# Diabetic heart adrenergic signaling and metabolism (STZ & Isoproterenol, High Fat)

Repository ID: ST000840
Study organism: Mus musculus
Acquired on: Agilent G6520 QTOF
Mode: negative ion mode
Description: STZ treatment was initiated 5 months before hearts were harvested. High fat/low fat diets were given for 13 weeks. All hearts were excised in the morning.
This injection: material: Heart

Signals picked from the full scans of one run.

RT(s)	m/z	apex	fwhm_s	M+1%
1566	440.851	2.2e3	238	-
1566	233.029	1.6e3	16	-
1580	194.907	2.6e3	18	-
1580	289.894	1.8e3	94	-
1582	194.913	2.2e3	8	-
1584	527.252	1.8e3	15	-
1584	474.244	1.6e3	12	-
1585	432.244	3.3e3	18	-
1585	446.245	2.1e3	22	-
1585	486.232	2.1e3	26	-
1585	671.307	1.9e3	6	-
1585	664.310	1.8e3	6	-
1585	574.289	1.6e3	6	-
1585	519.252	1.5e3	8	-
1585	606.308	1.4e3	21	-
1586	564.310	1.7e3	14	-
1586	516.261	1.6e3	13	-
1586	531.265	1.6e3	19	-
1586	445.242	1.4e3	9	-
1587	473.261	3.0e3	53	-
1587	689.334	2.5e3	14	-
1587	448.249	2.1e3	52	-
1587	529.261	2.0e3	11	-
1587	504.260	1.7e3	13	-
1587	605.305	1.7e3	14	-
1587	418.220	1.6e3	25	-
1587	499.253	1.6e3	12	-
1587	666.313	1.5e3	26	-
1587	622.311	1.5e3	13	-
1587	472.224	1.4e3	10	-
1588	635.330	3.7e3	37	55
1588	608.338	2.2e3	11	-
1588	462.253	2.1e3	55	-
1588	530.273	1.7e3	7	-
1588	649.331	1.7e3	8	-
1588	646.308	1.6e3	8	-
1588	679.329	1.6e3	10	-
1588	404.212	1.6e3	41	-
1588	574.282	1.6e3	12	-
1588	633.331	1.5e3	20	-
